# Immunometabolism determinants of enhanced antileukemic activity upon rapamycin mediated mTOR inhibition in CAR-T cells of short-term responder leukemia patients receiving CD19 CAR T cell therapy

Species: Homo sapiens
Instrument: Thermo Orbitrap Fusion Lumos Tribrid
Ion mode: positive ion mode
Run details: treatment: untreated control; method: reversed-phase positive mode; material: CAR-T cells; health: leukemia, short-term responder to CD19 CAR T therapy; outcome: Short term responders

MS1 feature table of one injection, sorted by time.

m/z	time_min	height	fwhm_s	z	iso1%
281.051	0.06	1.5e6	2	-	-
140.951	0.06	9.5e5	3	-	-
147.113	0.06	7.6e5	3	-	-
117.980	0.06	6.2e5	2	-	-
101.096	0.06	5.5e5	2	-	-
129.959	0.06	5.2e5	3	-	-
224.063	0.06	3.7e5	1	-	-
143.959	0.07	2.2e6	4	-	-
114.971	0.07	2.2e6	4	-	-
139.988	0.07	2.0e6	7	1	4
223.989	0.07	1.9e6	7	-	-
186.981	0.07	1.8e6	5	-	-
140.962	0.07	1.7e6	4	-	-
161.970	0.07	1.4e6	3	-	-
140.996	0.07	1.3e6	6	-	-
154.967	0.07	1.2e6	6	-	-
176.972	0.07	1.2e6	25	-	-
172.977	0.07	1.2e6	8	-	-
357.067	0.07	1.0e6	6	-	-
112.967	0.07	1.0e6	2	-	-
167.977	0.07	1.0e6	53	-	-
145.954	0.07	9.7e5	4	-	-
118.967	0.07	5.8e5	3	-	-
163.965	0.07	5.4e5	4	-	-
142.991	0.07	5.2e5	4	-	-
188.979	0.07	3.3e5	5	-	-
153.127	0.08	1.1e6	22	-	-
118.943	0.08	8.0e5	4	-	-
195.993	0.08	6.4e5	9	-	-
116.966	0.08	6.2e5	7	-	-
375.095	0.08	3.7e5	4	-	-
125.964	0.08	3.1e5	5	-	-
165.983	0.08	8.1e5	8	-	-
137.987	0.08	6.6e5	53	-	-
178.991	0.08	3.3e5	12	-	-
199.988	0.11	5.3e5	39	-	-
154.990	0.11	2.0e6	9	1	5
169.977	0.11	9.2e5	22	-	-
144.982	0.11	5.3e5	20	-	-
140.982	0.12	3.3e5	5	-	-
123.080	0.14	4.9e5	7	-	-
125.986	0.15	7.1e5	8	-	-
190.993	0.15	6.4e5	37	-	-
122.096	0.15	3.8e5	7	-	-
136.022	0.15	3.3e5	30	-	-
137.132	0.16	4.2e5	23	-	-
118.086	0.17	1.2e6	9	-	-
111.968	0.18	6.2e5	8	-	-
123.080	0.20	5.8e5	3	-	-
139.075	0.22	4.0e5	25	-	-
123.080	0.25	5.9e5	6	-	-
128.951	0.26	2.0e6	4	-	-
141.091	0.26	4.1e5	23	-	-
122.096	0.27	4.1e5	11	1	12
139.112	0.28	3.2e5	55	-	-
128.951	0.30	1.8e6	4	-	-
118.086	0.30	1.3e6	6	-	-
139.963	0.30	6.0e5	5	1	7
153.091	0.30	3.2e5	53	-	-
125.986	0.32	8.1e5	10	-	-
128.951	0.37	1.6e6	6	-	-
138.986	0.37	4.6e5	44	-	-
123.080	0.39	5.8e5	4	-	-
125.986	0.40	7.8e5	7	-	-
116.966	0.40	5.8e5	5	-	-
139.963	0.40	5.0e5	7	-	-
130.008	0.41	3.1e5	28	-	-
116.966	0.46	6.0e5	9	-	-
137.132	0.46	4.0e5	8	-	-
123.080	0.48	5.8e5	7	-	-
327.008	0.48	5.1e5	55	-	-
122.096	0.48	4.5e5	14	-	-
140.982	0.48	3.9e5	32	-	-
118.086	0.49	1.4e6	16	-	-
169.086	0.49	6.9e5	54	-	-
128.951	0.54	1.6e6	7	-	-
135.945	0.54	3.7e5	12	-	-
135.945	0.59	4.2e5	3	-	-
128.019	0.59	3.1e5	2	-	-
128.951	0.61	1.5e6	3	-	-
144.982	0.61	4.8e5	20	-	-
130.008	0.61	3.0e5	20	-	-
139.963	0.64	4.3e5	2	-	-
128.019	0.64	3.7e5	6	-	-
135.945	0.65	5.3e5	4	-	-
114.971	0.65	5.3e5	24	-	-
122.096	0.65	4.1e5	10	-	-
123.080	0.69	5.4e5	7	-	-
217.960	0.69	3.2e5	49	-	-
118.943	0.72	4.3e5	7	-	-
128.951	0.73	1.3e6	14	-	-
269.249	0.73	6.2e5	55	-	-
137.132	0.73	4.4e5	7	-	-
135.945	0.74	7.6e5	5	-	-
389.112	0.74	5.0e5	52	-	-
128.019	0.74	4.1e5	4	-	-
329.005	0.75	5.2e5	55	-	-
118.086	0.76	1.6e6	13	-	-
152.047	0.76	5.4e5	54	-	-
123.080	0.77	5.7e5	7	-	-
118.943	0.77	5.7e5	3	-	-
139.963	0.77	4.7e5	5	-	-
137.132	0.78	4.7e5	4	-	-
122.096	0.79	3.7e5	12	-	-
163.940	0.80	1.0e6	7	-	-
118.086	0.83	1.4e6	4	-	-
138.986	0.83	4.5e5	10	-	-
213.923	0.83	3.3e5	15	-	-
130.017	0.85	7.8e5	2	-	-
132.998	0.85	4.7e5	2	-	-
112.006	0.86	1.4e6	2	-	-
116.966	0.86	1.2e6	19	-	-
118.943	0.86	1.1e6	9	-	-
111.009	0.86	8.5e5	2	-	-
100.024	0.86	4.8e5	2	-	-
136.953	0.86	3.1e5	12	-	-
137.132	0.87	5.4e5	10	-	-
107.001	0.87	3.3e5	2	-	-
123.080	0.88	5.9e5	5	-	-
135.945	0.89	1.6e6	9	-	-
225.061	0.90	3.3e5	12	-	-
156.014	0.91	2.0e6	6	1	12
116.966	0.91	1.4e6	4	-	-
163.940	0.91	1.3e6	9	-	-
118.086	0.91	1.1e6	5	-	-
106.004	0.91	6.7e5	6	1	8
195.123	0.91	4.1e5	49	-	-
139.075	0.91	3.4e5	29	1	16
144.961	0.91	3.3e5	15	-	-
100.024	0.92	1.4e6	6	-	-
152.036	0.92	1.4e6	7	1	10
218.984	0.92	1.3e6	5	1	22
242.000	0.92	1.1e6	5	1	20
102.970	0.92	1.1e6	4	-	-
146.030	0.92	9.8e5	7	1	11
223.989	0.92	8.9e5	6	1	24
143.997	0.92	6.6e5	7	-	-
123.040	0.92	5.9e5	6	-	-
373.081	0.92	5.4e5	16	1	26
131.118	0.92	4.6e5	6	-	-
263.947	0.92	4.2e5	6	1	20
107.950	0.92	4.1e5	18	-	-
375.095	0.92	3.5e5	18	-	-
255.939	0.92	3.2e5	6	-	-
244.947	0.92	3.2e5	6	-	-
142.035	0.92	3.1e5	6	-	-
202.971	0.92	3.0e5	5	-	-
153.127	0.93	1.0e6	35	-	-
114.988	0.93	5.6e5	6	1	14
134.996	0.93	5.2e5	6	-	-
133.999	0.93	4.7e5	6	-	-
216.951	0.93	4.4e5	5	-	-
249.926	0.93	3.4e5	7	-	-
225.043	0.93	3.3e5	18	-	-
171.149	0.93	3.1e5	55	-	-
245.230	0.94	8.9e5	15	1	17
224.063	0.94	4.3e5	14	-	-
227.219	0.94	3.3e5	13	-	-
102.970	0.95	9.6e5	2	-	-
131.118	0.95	5.4e5	4	-	-
308.218	0.95	3.6e5	3	-	-
251.160	0.96	1.4e6	7	1	10
318.938	0.96	7.5e5	3	-	-
386.925	0.96	6.2e5	3	-	-
268.961	0.96	4.5e5	2	-	-
334.915	0.96	3.4e5	2	-	-
140.068	0.97	1.1e6	8	-	-
590.887	0.97	6.8e5	3	-	-
454.912	0.97	6.2e5	3	-	-
253.910	0.97	5.9e5	4	-	-
522.899	0.97	4.7e5	2	-	-
147.113	0.97	3.7e5	4	-	-
288.922	0.98	1.7e6	5	-	-
220.935	0.98	8.8e5	4	-	-
356.909	0.98	8.7e5	4	-	-
560.871	0.98	7.4e5	4	-	-
152.947	0.98	3.2e5	2	-	-
884.831	0.99	2.1e6	4	1	37
952.817	0.99	1.5e6	5	-	-
759.854	0.99	1.5e6	4	-	-
657.873	0.99	1.3e6	4	1	38
623.879	0.99	1.3e6	4	-	-
895.828	0.99	1.1e6	4	-	-
696.846	0.99	9.7e5	6	-	-
764.832	0.99	9.4e5	4	-	-
492.883	0.99	8.9e5	4	-	-
832.820	0.99	8.6e5	4	-	-
628.858	0.99	8.4e5	5	-	-
896.330	0.99	5.2e5	3	-	-
760.355	0.99	4.0e5	2	-	-
658.374	0.99	3.8e5	3	2	129
742.836	0.99	3.4e5	2	-	-
861.835	1.00	1.5e6	4	-	-
691.866	1.00	1.4e6	4	1	29
793.847	1.00	1.3e6	4	1	40
725.860	1.00	1.2e6	4	1	56
827.841	1.00	1.1e6	4	2	60
424.896	1.00	1.1e6	5	-	-
801.835	1.00	1.0e6	4	-	-
699.854	1.00	1.0e6	4	-	-
